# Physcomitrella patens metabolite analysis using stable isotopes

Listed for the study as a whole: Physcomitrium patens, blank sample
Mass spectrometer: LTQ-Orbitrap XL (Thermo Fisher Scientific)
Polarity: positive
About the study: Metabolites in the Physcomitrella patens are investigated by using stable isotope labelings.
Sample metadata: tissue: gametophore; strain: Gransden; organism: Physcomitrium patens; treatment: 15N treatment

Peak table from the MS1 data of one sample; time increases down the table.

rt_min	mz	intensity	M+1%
22.34	263.126	5.8e5	-
22.34	657.310	4.4e5	31
22.34	207.063	3.7e5	-
22.34	839.354	1.9e5	44
22.37	395.201	3.5e5	17
22.37	377.189	2.7e5	-
22.37	417.173	2.3e5	16
22.37	377.170	2.3e5	-
22.37	131.507	2.2e5	-
22.37	827.332	1.9e5	35
22.37	197.344	1.6e5	-
22.37	1013.427	1.6e5	97
22.40	635.271	1.0e6	29
22.40	639.259	8.2e5	45
22.40	341.159	7.1e5	15
22.40	471.220	6.7e5	-
22.40	1200.587	6.2e5	64
22.40	315.180	3.9e5	18
22.40	433.147	3.8e5	19
22.40	815.354	3.5e5	43
22.40	333.191	3.0e5	-
22.40	643.245	2.8e5	24
22.40	865.404	2.7e5	36
22.40	127.039	2.5e5	-
22.40	843.294	2.4e5	52
22.40	187.060	2.4e5	-
22.40	789.415	2.2e5	-
22.40	789.340	2.1e5	36
22.40	237.149	2.1e5	-
22.40	816.335	1.8e5	76
22.40	638.262	1.8e5	24
22.40	789.325	1.7e5	-
22.40	834.433	1.6e5	30
22.40	213.039	1.4e5	-
22.40	761.344	1.4e5	-
22.43	380.179	3.5e5	-
22.43	747.365	1.7e5	-
22.43	391.214	1.6e5	-
22.47	381.176	1.0e6	23
22.47	288.290	2.5e5	17
22.50	727.288	5.6e5	39
22.50	723.300	2.1e5	21
22.53	367.214	5.3e5	18
22.53	827.304	2.9e5	43
22.53	465.212	1.5e5	-
22.53	366.217	1.4e5	-
22.57	609.248	6.0e5	36
22.57	553.190	3.9e5	-
22.57	439.181	3.9e5	-
22.57	421.171	3.8e5	20
22.57	483.223	3.5e5	28
22.57	489.197	3.0e5	25
22.57	641.238	1.9e5	36
22.57	456.208	1.8e5	-
22.57	518.260	1.4e5	-
22.61	403.160	6.9e5	16
22.61	605.261	4.1e5	37
22.61	438.197	3.3e5	-
22.61	366.176	1.4e5	-
22.64	145.122	8.8e5	-
22.64	411.200	2.2e5	-
22.64	739.325	1.7e5	-
22.64	313.118	1.5e5	-
22.67	787.360	8.8e5	32
22.67	804.386	5.1e5	30
22.67	475.218	5.1e5	25
22.67	267.099	1.4e5	-
22.67	645.325	1.4e5	33
22.70	445.171	9.2e5	23
22.70	440.249	7.6e5	20
22.70	181.122	6.5e5	-
22.70	463.163	4.3e5	-
22.70	129.127	4.1e5	7
22.70	839.355	4.0e5	41
22.70	105.018	1.5e5	-
22.70	462.197	1.5e5	-
22.74	395.201	2.1e5	-
22.74	539.249	1.4e5	27
22.77	409.170	1.4e5	-
22.81	343.152	3.7e5	22
22.84	761.345	1.4e5	44
22.87	639.259	1.1e6	39
22.87	635.271	9.8e5	33
22.87	384.187	9.7e5	17
22.87	349.149	5.7e5	-
22.87	385.184	2.8e5	-
22.87	581.254	2.5e5	36
22.87	638.262	2.4e5	-
22.87	235.089	1.6e5	-
22.87	131.047	1.6e5	-
22.87	331.139	1.5e5	-
22.87	203.121	1.4e5	-
22.90	787.361	8.0e5	35
22.90	290.160	5.6e5	19
22.90	149.058	3.6e5	-
22.90	776.355	1.5e5	-
22.90	591.265	1.4e5	-
22.93	407.173	6.8e5	22
22.93	683.326	5.1e5	34
22.93	799.341	2.7e5	-
